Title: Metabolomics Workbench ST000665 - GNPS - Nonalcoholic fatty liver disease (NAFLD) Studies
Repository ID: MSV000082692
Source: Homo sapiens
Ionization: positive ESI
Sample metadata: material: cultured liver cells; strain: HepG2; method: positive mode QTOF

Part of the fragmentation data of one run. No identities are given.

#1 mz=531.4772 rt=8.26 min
No.	mz	Abundance
1	57.0729	331
2	107.0489	3420
3	149.0611	6786
4	163.1181	895
5	163.1349	336
6	167.0693	3017
7	195.0306	979
8	195.0478	734
9	205.1250	627
10	235.1730	403
11	237.1803	540
12	419.3500	9999
13	475.4164	8339
14	531.4712	5283

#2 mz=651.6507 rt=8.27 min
No.	mz	Abundance
1	59.0636	4165
2	309.3256	235
3	310.3122	469
4	327.3375	339
5	341.3058	189
6	342.3106	194
7	593.5989	2220
8	616.5360	108
9	649.5674	263
10	651.6492	9999

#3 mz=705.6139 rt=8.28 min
No.	mz	Abundance
1	59.0627	1938
2	111.0878	56
3	125.0013	77
4	184.0732	1609
5	185.0795	56
6	195.0392	58
7	309.3287	322
8	310.3138	1041
9	327.3360	256
10	327.3586	100
11	593.6022	871
12	628.6201	69
13	629.6195	156
14	688.5101	72
15	705.6110	9999

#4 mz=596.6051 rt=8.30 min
No.	mz	Abundance
1	256.2625	65
2	266.2835	61
3	283.2915	59
4	284.2962	225
5	302.3075	148
6	309.3256	235
7	310.3267	909
8	311.3148	1678
9	312.3173	1323
10	313.3183	347
11	327.3334	185
12	328.3424	443
13	329.3459	464
14	330.3448	169
15	339.2730	56
16	340.3598	51
17	560.5804	161
18	561.5269	83
19	578.5850	1192
20	596.6047	9999

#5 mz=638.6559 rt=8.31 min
No.	mz	Abundance
1	309.3274	686
2	310.3109	2236
3	311.2576	315
4	313.2738	848
5	327.3364	1304
6	337.2736	1058
7	339.2907	6157
8	341.3055	2705
9	365.3061	425
10	367.3215	466
11	593.5978	8080
12	603.5349	9999
13	620.5992	552
14	621.5454	651
15	638.6502	1014

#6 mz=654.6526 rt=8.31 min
No.	mz	Abundance
1	59.0630	278
2	310.3128	214
3	325.2728	264
4	326.2786	331
5	327.2833	269
6	339.2898	1198
7	340.2925	2356
8	341.2955	1371
9	353.3056	961
10	354.3074	2063
11	355.3116	1476
12	367.3168	324
13	368.3241	358
14	369.3249	227
15	593.5961	544
16	617.5469	215
17	618.5526	213
18	619.5566	9999
19	637.5657	1113

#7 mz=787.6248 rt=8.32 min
No.	mz	Abundance
1	116.9686	458
2	184.0736	1597
3	195.0364	5961
4	593.6005	554
5	787.6212	9999

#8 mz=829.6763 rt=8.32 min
No.	mz	Abundance
1	116.9679	676
2	184.0732	7803
3	185.0755	490
4	186.0800	216
5	195.0357	9999
6	196.0380	276
7	237.0823	3308
8	264.2684	819
9	265.2728	414
10	615.5797	385
11	619.6117	484
12	630.6236	449
13	631.6182	2431
14	632.6273	237
15	633.6343	272
16	648.6295	437
17	649.6315	2379
18	686.6288	239
19	688.6204	358
20	811.6874	9093
21	823.6696	203

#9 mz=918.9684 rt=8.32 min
No.	mz	Abundance
1	184.0730	546
2	326.3790	9999
3	918.9671	4296

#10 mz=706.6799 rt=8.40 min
No.	mz	Abundance
1	59.0626	8241
2	184.0734	9999
3	185.0743	666
4	309.3213	559
5	310.3110	492
6	323.3510	556
7	324.3248	511
8	591.5364	1170
9	607.6118	7740
10	621.5310	1874
11	630.6112	776
12	643.6143	850
13	647.5352	656
14	648.6245	722
15	671.5731	601
16	689.5615	677

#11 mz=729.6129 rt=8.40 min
No.	mz	Abundance
1	59.0616	386
2	116.9645	78
3	184.0747	876
4	195.0362	892
5	313.2784	305
6	341.3064	398
7	353.1497	243
8	363.2853	574
9	383.3211	1180
10	384.3283	591
11	546.4552	101
12	579.5612	311
13	588.5145	348
14	625.5442	861
15	630.6179	1369
16	647.5339	803
17	647.5620	456
18	667.5161	1501
19	667.5372	222
20	671.5613	446
21	693.6703	453
22	694.5515	227
23	694.5972	189
24	699.5950	341
25	711.5802	115
26	711.6555	918
27	712.6054	460
28	712.6385	345
29	729.6068	9999

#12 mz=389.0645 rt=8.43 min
No.	mz	Abundance
1	116.9686	2939
2	134.9790	424
3	195.0364	9999
4	371.0542	1922
5	389.0652	574

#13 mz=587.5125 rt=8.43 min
No.	mz	Abundance
1	59.0625	8980
2	116.9695	357
3	195.0322	4305
4	196.0395	462
5	313.2729	3798
6	314.2829	4098
7	341.3183	610
8	370.3702	848
9	552.5101	9999
10	570.5168	2366
11	585.6542	533
12	587.5173	8805

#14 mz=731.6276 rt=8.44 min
No.	mz	Abundance
1	59.0626	1855
2	102.0794	120
3	134.1183	276
4	177.1109	159
5	184.0745	4854
6	185.0715	324
7	195.0316	222
8	265.1587	194
9	341.2974	220
10	383.2874	311
11	397.2575	317
12	411.3261	242
13	590.5811	290
14	635.4926	1403
15	646.5504	3047
16	695.5090	734
17	722.9432	214
18	722.9606	641
19	722.9723	214
20	729.2537	430
21	729.3032	430
22	731.6254	9999

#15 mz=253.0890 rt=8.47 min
No.	mz	Abundance
1	59.0629	4570
2	88.9374	271
3	114.9526	252
4	116.9683	7157
5	134.9787	688
6	152.9909	289
7	195.0361	9999
8	253.0901	1055

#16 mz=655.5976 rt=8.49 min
No.	mz	Abundance
1	59.0625	4151
2	121.1008	674
3	149.1332	345
4	239.2348	437
5	247.2387	444
6	265.2660	756
7	267.2703	616
8	282.2749	593
9	285.2662	835
10	285.2818	517
11	293.2298	323
12	311.2574	582
13	313.2719	1994
14	313.2919	405
15	339.2888	7113
16	340.2156	521
17	341.3035	6270
18	355.2837	2156
19	356.2873	3994
20	367.3148	2552
21	381.3005	2318
22	382.3008	3171
23	383.3240	1976
24	384.3250	1695
25	410.3330	1431
26	550.4820	1942
27	550.5003	4696
28	578.5064	890
29	578.5264	1076
30	605.5457	9999
31	619.6083	1348
32	620.5522	1232
33	635.6126	475
34	636.6164	475
35	637.6294	6074
36	638.5765	595

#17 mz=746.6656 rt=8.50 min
No.	mz	Abundance
1	100.1128	1847
2	184.0737	9999
3	313.2751	1743
4	321.2131	455
5	327.2819	429
6	369.3549	651
7	430.3336	5803
8	430.3625	422
9	434.3348	1236
10	448.3455	1757
11	551.5977	1698
12	552.6061	9214
13	605.5468	7234
14	631.5747	511
15	645.5321	861
16	686.4662	571
17	686.5142	513
18	744.1930	1017
19	746.6752	4040

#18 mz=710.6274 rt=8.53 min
No.	mz	Abundance
1	59.0621	165
2	70.0678	92
3	88.0770	3132
4	100.1131	232
5	236.2388	141
6	237.2422	79
7	264.2686	319
8	265.2696	176
9	367.3182	68
10	478.3104	77
11	575.5885	64
12	579.5375	170
13	587.5950	96
14	604.5977	261
15	605.6040	1525
16	623.5968	77
17	623.6202	386
18	631.6095	325
19	631.6343	155
20	645.5381	67
21	675.6088	367
22	677.4828	69
23	692.6372	139
24	710.6251	9999

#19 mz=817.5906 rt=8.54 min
No.	mz	Abundance
1	116.9683	583
2	184.0740	7252
3	185.0765	1818
4	186.0781	595
5	195.0367	9999
6	196.0401	273
7	799.6949	392
8	817.5844	926

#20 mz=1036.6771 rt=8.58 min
No.	mz	Abundance
1	116.9688	270
2	184.0731	713
3	195.0352	6078
4	371.0523	8608
5	389.0655	9999
6	415.2121	366
7	646.5552	554
8	671.5524	1012
9	671.6115	324
10	841.7173	966
11	842.6657	5263
12	842.7224	2427
13	976.6018	360
14	976.6737	280
15	1036.6703	2464

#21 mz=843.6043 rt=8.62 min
No.	mz	Abundance
1	116.9689	573
2	184.0735	2527
3	185.0763	262
4	195.0362	9999
5	196.0399	709
6	631.6215	253
7	843.6019	1246

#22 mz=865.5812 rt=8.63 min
No.	mz	Abundance
1	217.0180	2880
2	670.6080	1374
3	671.5604	9999
4	671.6093	8719
5	682.6459	323
6	806.6382	793

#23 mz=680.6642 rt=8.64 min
No.	mz	Abundance
1	59.0629	1384
2	327.2899	178
3	339.2952	113
4	342.3109	123
5	355.3198	205
6	356.3228	168
7	357.3249	129
8	379.3168	170
9	381.3018	644
10	383.1455	137
11	383.3158	270
12	385.3437	146
13	393.3381	165
14	407.3120	247
15	409.3336	726
16	439.2051	306
17	495.2655	1211
18	551.3257	1255
19	575.5051	632
20	604.5876	205
21	607.3928	1926
22	621.0374	301
23	622.6133	154
24	645.5750	895
25	662.6297	149
26	662.6580	155
27	663.4531	5463
28	663.5838	413
29	678.4659	124
30	680.6647	9999

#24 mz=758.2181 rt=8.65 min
No.	mz	Abundance
1	73.0481	52
2	147.0651	212
3	149.0450	55
4	184.0732	766
5	207.0322	146
6	221.0834	330
7	267.0003	97
8	281.0502	1661
9	295.1017	96
10	299.0635	195
11	324.9857	70
12	326.9668	186
13	341.0186	861
14	355.0704	545
15	359.0270	72
16	369.1174	68
17	415.0376	555
18	429.0894	852
19	503.1065	1245
20	755.7729	80
21	758.2194	9999

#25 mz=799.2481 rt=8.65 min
No.	mz	Abundance
1	59.0620	221
2	184.0744	221
3	217.0175	5947
4	393.0399	331
5	411.0459	9999
6	587.0649	539
7	605.0719	3025
8	782.5722	240
9	799.2437	2546

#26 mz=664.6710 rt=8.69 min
No.	mz	Abundance
1	59.0631	911
2	250.2534	201
3	264.2689	272
4	264.2837	266
5	265.2750	388
6	266.2796	538
7	278.2846	1170
8	279.2887	1730
9	280.2898	718
10	339.2873	359
11	341.3043	563
12	341.3231	285
13	363.2914	471
14	549.4857	4763
15	552.3253	365
16	565.5563	235
17	565.5726	379
18	628.6393	951
19	629.5433	1907
20	644.6370	287
21	646.5834	557
22	646.6411	9999
23	647.5503	876
24	647.6669	216

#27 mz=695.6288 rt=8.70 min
No.	mz	Abundance
1	59.0631	3689
2	253.2577	277
3	313.2636	277
4	314.2800	231
5	341.3077	273
6	342.2998	257
7	367.3047	300
8	368.3373	267
9	394.3415	241
10	395.3338	449
11	396.3168	259
12	396.3462	277
13	408.2662	281
14	420.3442	321
15	421.3518	321
16	423.3609	807
17	424.3653	1468
18	457.3524	372
19	576.5012	313
20	576.5253	203
21	580.5386	9375
22	590.5126	296
23	614.6274	258
24	619.6245	976
25	632.6345	2752
26	650.6473	3206
27	659.5698	268
28	659.6480	692
29	660.5810	1910
30	660.6043	1391
31	677.6064	317
32	677.6559	1715
33	677.6885	417
34	678.5463	453
35	678.5889	724
36	695.6254	9999

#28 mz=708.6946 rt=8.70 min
No.	mz	Abundance
1	59.0627	1293
2	184.0717	75
3	309.3228	128
4	310.3115	214
5	327.3348	154
6	337.3641	95
7	338.3404	178
8	355.3672	96
9	495.2665	66
10	551.3315	79
11	607.3934	64
12	621.6279	1279
13	632.6250	180
14	645.6335	109
15	650.6431	142
16	663.4423	130
17	706.4565	74
18	708.6943	9999

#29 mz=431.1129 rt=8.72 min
No.	mz	Abundance
1	116.9676	1781
2	134.9801	288
3	152.9883	307
4	195.0358	7529
5	237.0818	9999
6	431.1178	344

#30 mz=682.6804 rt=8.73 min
No.	mz	Abundance
1	59.0624	803
2	229.1983	109
3	264.2698	207
4	265.2699	235
5	312.2656	198
6	325.2721	113
7	327.2861	130
8	339.2927	408
9	340.2951	765
10	341.2928	496
11	354.3088	228
12	368.3261	246
13	369.3236	138
14	381.3383	514
15	382.3428	718
16	383.3425	722
17	396.3540	107
18	397.3591	170
19	410.3627	109
20	497.2549	180
21	553.3410	105
22	601.5919	165
23	606.6226	154
24	609.4061	199
25	619.6230	1765
26	621.6255	110
27	624.6281	419
28	624.6615	179
29	637.6146	419
30	637.6476	147
31	645.5743	125
32	647.5858	4167
33	664.6707	115
34	665.4540	779
35	665.5934	611
36	682.6731	9999

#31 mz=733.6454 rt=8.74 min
No.	mz	Abundance
1	59.0624	700
2	125.0005	248
3	184.0728	9999
4	185.0751	1607
5	733.6372	4297

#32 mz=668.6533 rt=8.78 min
No.	mz	Abundance
1	252.2660	134
2	264.2670	292
3	265.2503	130
4	265.2708	93
5	282.2816	430
6	300.2869	391
7	318.2970	210
8	327.2841	111
9	338.3354	97
10	339.2890	832
11	340.2926	131
12	341.3034	429
13	353.3006	170
14	367.3169	294
15	367.3317	142
16	368.3373	112
17	368.3894	285
18	369.2959	106
19	369.3350	1142
20	381.3314	140
21	395.3118	99
22	397.3380	186
23	549.4894	164
24	553.5072	158
25	577.5146	70
26	620.6201	73
27	623.6401	180
28	632.6356	453
29	633.5787	3425
30	650.6411	3396
31	651.5862	271
32	658.6085	186
33	658.6290	212
34	666.4841	135
35	666.5228	128
36	668.6495	9999

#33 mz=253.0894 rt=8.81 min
No.	mz	Abundance
1	59.0629	4680
2	88.9371	304
3	114.9523	250
4	116.9679	7587
5	134.9787	679
6	152.9883	261
7	195.0360	9999
8	253.0900	1187

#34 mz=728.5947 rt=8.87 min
No.	mz	Abundance
1	127.1134	433
2	135.1190	399
3	147.1201	742
4	149.1360	469
5	159.1171	282
6	161.1359	298
7	175.1520	395
8	189.1636	288
9	191.1837	413
10	197.0811	937
11	198.0890	504
12	203.1794	404
13	229.1994	452
14	231.2073	272
15	253.1969	332
16	255.2178	382
17	257.2442	287
18	282.2755	376
19	285.2674	303
20	297.2619	618
21	301.2495	311
22	329.2486	325
23	365.3199	1965
24	381.3117	291
25	383.3297	9999
26	457.3336	1149
27	492.5518	265
28	522.5738	341
29	522.5948	785
30	534.3640	276
31	545.4514	488
32	575.4948	1064
33	669.4653	425
34	693.5415	393
35	693.6475	472
36	711.5715	1513

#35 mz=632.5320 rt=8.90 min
No.	mz	Abundance
1	252.2696	895
2	264.2690	9999
3	282.2799	1350
4	292.2999	785
5	368.3939	418
6	438.5031	7032
7	602.6140	366
8	602.6349	284
9	614.6225	2424

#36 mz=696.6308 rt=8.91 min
No.	mz	Abundance
1	59.0630	345
2	121.1006	214
3	123.1158	200
4	135.1166	181
5	161.1297	227
6	189.1662	194
7	191.1753	235
8	215.1780	211
9	217.1953	209
10	229.1978	200
11	264.2667	546
12	265.2709	542
13	271.2434	174
14	311.2634	186
15	314.2782	191
16	339.2904	737
17	340.2938	892
18	341.2959	460
19	368.3240	335
20	369.3304	314
21	395.3510	522
22	396.3539	1100
23	397.3638	841
24	407.3687	517
25	422.3728	227
26	424.3850	233
27	425.3769	782
28	581.5391	944
29	598.4881	166
30	615.6267	183
31	632.6351	272
32	633.6387	3823
33	651.6536	1424
34	661.6034	4668
35	679.6100	1209
36	696.6410	9999

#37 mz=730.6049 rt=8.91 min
No.	mz	Abundance
1	100.1129	227
2	116.9676	889
3	184.0739	1673
4	195.0363	9999
5	367.3283	280
6	367.3439	250
7	384.3363	511
8	385.3433	775
9	536.5297	227
10	536.5762	2387
11	589.5204	314
12	648.5609	1276
13	672.6287	785
14	713.5895	262
15	728.2768	301
16	730.6082	9872

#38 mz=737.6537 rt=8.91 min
No.	mz	Abundance
1	59.0625	345
2	252.2693	237
3	264.2690	2514
4	282.2784	539
5	614.6237	900
6	632.6339	9999
7	638.6496	543
8	650.6511	2871
9	737.6498	2837

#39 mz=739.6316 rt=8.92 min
No.	mz	Abundance
1	59.0638	886
2	88.0767	1897
3	89.0774	299
4	100.1130	339
5	264.2581	441
6	264.2723	1249
7	265.2693	1477
8	282.2827	380
9	283.2807	228
10	289.2960	231
11	313.2643	240
12	434.2779	377
13	550.4985	318
14	598.4725	332
15	598.4901	332
16	615.6345	785
17	616.6329	561
18	620.6365	338
19	621.6196	789
20	622.6317	677
21	632.6272	910
22	632.6591	341
23	633.6351	4780
24	634.6399	9999
25	634.6947	342
26	640.6566	1602
27	651.6389	635
28	651.6658	692
29	652.6406	2062
30	652.6744	520
31	657.5408	580
32	673.5683	469
33	704.6055	240
34	722.5527	364
35	722.6267	486
36	737.2746	368

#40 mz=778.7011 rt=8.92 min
No.	mz	Abundance
1	100.1130	1066
2	113.0943	826
3	129.0977	344
4	184.0740	907
5	185.0746	549
6	193.0229	397
7	195.0387	530
8	221.0514	2152
9	237.0429	1066
10	425.3250	451
11	461.2982	1858
12	473.3330	3419
13	479.3795	295
14	489.3365	691
15	491.3380	1359
16	507.3408	644
17	507.4491	379
18	551.5095	621
19	593.5609	902
20	595.4915	411
21	637.5212	680
22	658.6461	345
23	660.6300	346
24	660.6569	606
25	661.6612	433
26	672.6127	436
27	672.6360	1397
28	678.6620	351
29	679.6652	526
30	701.5716	357
31	720.5719	361
32	725.5510	453
33	725.6199	771
34	743.6274	9999
35	760.6436	1207
36	761.6264	2965
